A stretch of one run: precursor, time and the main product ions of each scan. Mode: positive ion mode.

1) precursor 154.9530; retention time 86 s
intense: 154.991
moderate: 153.999, 155.091
faint: 153.975, 153.992, 154.053, 155.073

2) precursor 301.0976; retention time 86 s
intense: 217.862
moderate: 173.874, 218.865, 243.892, 258.884, 262.853, 263.866, 263.909, 282.060, 285.106

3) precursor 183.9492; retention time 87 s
intense: 165.983, 167.010, 169.974, 178.992
moderate: 154.990, 159.970, 166.950, 167.020, 169.991, 181.779

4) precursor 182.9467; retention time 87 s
intense: 151.890, 164.944, 165.160, 166.955, 166.967, 167.004, 167.015, 168.959, 168.980, 178.989

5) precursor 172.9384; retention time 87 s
intense: 158.002
moderate: 158.962
faint: 154.914, 154.970, 155.970, 155.981, 156.964

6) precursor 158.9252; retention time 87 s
intense: 157.198

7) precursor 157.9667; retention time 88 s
intense: 158.003, 158.095
moderate: 157.044
faint: 156.974, 156.998, 157.021, 157.052, 157.064, 157.079, 158.153

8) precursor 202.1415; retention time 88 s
intense: 159.966, 160.966, 184.033, 186.956
moderate: 158.922, 166.959, 172.974, 182.965, 182.974, 184.955

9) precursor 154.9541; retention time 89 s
intense: 151.053

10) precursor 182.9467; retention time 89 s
intense: 165.054
faint: 151.037, 165.921, 166.064, 166.965, 167.030, 168.068, 168.970, 171.863, 179.011

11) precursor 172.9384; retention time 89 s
intense: 158.003
moderate: 158.962
faint: 153.051, 154.966, 154.989, 155.968, 155.976, 156.925, 156.963

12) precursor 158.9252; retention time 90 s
intense: 158.003, 158.095
moderate: 158.962
faint: 158.060, 158.143, 158.155, 159.046, 159.079, 159.100, 159.118

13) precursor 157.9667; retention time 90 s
intense: 158.001, 158.096
moderate: 157.048
faint: 157.075, 157.082, 157.104, 157.142, 157.970, 158.054, 158.153

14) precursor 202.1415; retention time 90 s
intense: 159.964, 186.961, 188.052
moderate: 159.973, 170.927, 170.936, 172.974, 172.981, 182.963, 182.984

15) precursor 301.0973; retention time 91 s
intense: 217.861, 217.870, 263.867
moderate: 170.867, 172.864, 214.869, 258.892, 259.863, 262.863, 277.002

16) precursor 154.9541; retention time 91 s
intense: 154.987
moderate: 155.086
faint: 153.955, 154.000, 154.047, 154.077, 154.099, 154.961, 155.108, 155.117

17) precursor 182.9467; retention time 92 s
intense: 165.053
faint: 156.981, 156.987, 164.065, 164.982, 165.982, 166.054, 166.064, 166.960, 168.953

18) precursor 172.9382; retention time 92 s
intense: 158.003
moderate: 158.961
faint: 154.956, 154.963, 154.984, 155.970, 155.980, 156.922, 156.963, 156.971

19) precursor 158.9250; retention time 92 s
intense: 158.002, 158.096
moderate: 158.962
faint: 158.054, 159.005, 159.051, 159.072, 159.094, 159.103, 159.115

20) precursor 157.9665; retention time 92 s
intense: 155.831

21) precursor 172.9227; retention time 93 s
intense: 158.003, 158.959
faint: 153.989, 154.956, 154.967, 155.977, 156.969

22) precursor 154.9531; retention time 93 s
intense: 154.991
moderate: 153.957, 154.000, 154.043
faint: 153.965, 154.087, 155.087

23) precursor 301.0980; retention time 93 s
intense: 217.860
moderate: 172.863, 173.876, 244.877, 258.887, 262.851, 262.859, 263.862, 263.874, 267.007

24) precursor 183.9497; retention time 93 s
intense: 162.105, 166.957, 167.013, 169.973, 169.984, 170.045
moderate: 155.999, 167.005, 169.994, 170.037

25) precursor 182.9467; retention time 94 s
intense: 165.053, 166.961, 167.014
moderate: 158.977, 165.044, 165.983, 166.059, 168.053, 169.000, 176.078

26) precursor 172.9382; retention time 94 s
intense: 158.003
moderate: 158.960
faint: 154.960, 154.984, 155.973, 156.920, 156.968

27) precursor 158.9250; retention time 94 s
intense: 150.053

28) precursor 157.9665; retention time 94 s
intense: 158.002, 158.096
faint: 156.963, 157.042, 157.050, 157.084, 157.108, 158.048, 158.057, 158.157

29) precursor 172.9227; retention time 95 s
intense: 158.003
moderate: 158.961
faint: 154.961, 154.971, 154.985, 155.968, 155.981, 156.920, 156.967, 159.082

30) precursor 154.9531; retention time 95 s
intense: 154.990
moderate: 154.000
faint: 153.958, 153.986, 154.050, 154.071, 155.080, 155.108, 155.152

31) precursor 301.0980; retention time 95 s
intense: 217.862
moderate: 215.867, 218.865, 235.874, 238.829, 258.886, 262.861, 262.876, 282.048
faint: 263.881

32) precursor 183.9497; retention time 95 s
intense: 150.830, 151.975, 159.969, 165.039, 166.955, 166.976, 167.015, 167.969, 169.991, 177.014

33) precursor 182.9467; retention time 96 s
intense: 165.044, 165.059, 167.013, 167.020, 168.053
moderate: 153.953, 154.984, 156.801, 168.140, 169.049

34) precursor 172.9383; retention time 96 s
intense: 158.003
moderate: 158.962
faint: 153.960, 154.907, 154.967, 156.971

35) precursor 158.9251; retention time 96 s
intense: 158.003, 158.095
moderate: 158.961
faint: 158.118, 158.150, 159.010, 159.061, 159.095, 159.108, 159.122

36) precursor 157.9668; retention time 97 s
intense: 158.002, 158.096
moderate: 157.044
faint: 156.964, 156.976, 157.051, 157.064, 157.101, 158.045, 158.152

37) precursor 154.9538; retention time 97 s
intense: 154.992
faint: 153.953, 153.996, 154.012, 154.054, 154.073, 154.086, 154.965, 155.114

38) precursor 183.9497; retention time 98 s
intense: 166.959, 167.016, 168.987, 169.987
moderate: 150.988, 158.897, 165.045, 165.982, 168.030, 178.989

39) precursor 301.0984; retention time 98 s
intense: 217.861, 262.859, 263.869
moderate: 171.867, 173.874, 174.880, 215.865, 217.851, 218.869, 258.883

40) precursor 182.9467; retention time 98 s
intense: 165.040, 166.956, 167.010
moderate: 153.948, 155.087, 159.967, 162.090, 165.053, 168.019, 168.951

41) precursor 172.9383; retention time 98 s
intense: 158.003
moderate: 158.960
faint: 154.966, 154.988, 155.971, 155.981, 156.978, 167.096

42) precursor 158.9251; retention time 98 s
intense: 153.049

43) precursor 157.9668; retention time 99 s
intense: 158.003, 158.097
moderate: 157.051
faint: 157.042, 157.100, 158.057, 158.070, 158.149, 158.158, 158.164

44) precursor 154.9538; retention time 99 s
intense: 154.987
moderate: 153.959, 153.996, 154.998, 155.080
faint: 153.951, 154.068, 154.161, 155.073, 155.125

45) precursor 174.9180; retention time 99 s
intense: 158.003
moderate: 158.961
faint: 155.978, 156.966, 158.997, 159.966

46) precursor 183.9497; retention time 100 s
intense: 156.052, 166.960, 167.015, 170.085
moderate: 151.006, 152.959, 156.094, 164.999, 168.973, 178.993

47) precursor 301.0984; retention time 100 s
intense: 217.861
moderate: 215.864, 245.082, 258.889, 268.995
faint: 170.865, 174.877, 262.866, 285.172, 301.094

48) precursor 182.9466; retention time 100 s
intense: 159.996, 166.974, 167.006, 167.014, 167.021, 168.986, 178.011
moderate: 165.980, 166.965, 168.055

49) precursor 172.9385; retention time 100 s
intense: 158.003
moderate: 158.961
faint: 154.966, 155.975, 156.924, 156.960, 156.968, 156.982, 159.002, 159.023

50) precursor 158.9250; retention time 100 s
intense: 155.201

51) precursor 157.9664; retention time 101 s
intense: 155.086

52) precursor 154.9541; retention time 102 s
intense: 154.990
moderate: 153.955, 153.996
faint: 154.019, 154.138, 155.080, 155.128, 155.145

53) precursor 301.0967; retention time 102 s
intense: 217.856, 263.863
moderate: 173.868, 217.866, 242.883, 258.885, 262.848, 262.865, 263.001, 283.057

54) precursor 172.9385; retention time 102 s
intense: 158.002
moderate: 158.960
faint: 154.964, 155.979, 156.917, 156.954, 156.964, 159.008

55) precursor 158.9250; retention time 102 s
intense: 154.197

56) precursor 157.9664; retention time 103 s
intense: 150.048, 155.052
moderate: 156.040

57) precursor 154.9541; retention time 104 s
intense: 154.993
moderate: 153.996, 154.986
faint: 153.960, 154.079, 154.115, 154.951, 155.076, 155.093, 155.126

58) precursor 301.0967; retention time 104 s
intense: 217.862, 258.892, 263.865
moderate: 209.217, 215.867, 217.849, 217.872, 243.904, 262.855, 262.867

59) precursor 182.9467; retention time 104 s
intense: 152.981, 154.934, 164.949, 166.962, 167.014
moderate: 151.003, 153.966, 166.945, 167.087, 171.082

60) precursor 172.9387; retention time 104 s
intense: 158.003, 158.963
moderate: 154.967
faint: 154.994, 155.976, 156.966, 158.998, 159.029

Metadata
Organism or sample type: Zostera marina
Extract: leaf surface, isopropanol dipping
Material: leaf
Method: UPLC-QTOF DDA MS/MS, 1 uL injection
Study: Zostera 171106 CDWpeak 150-1200mz
Keywords: seagrass
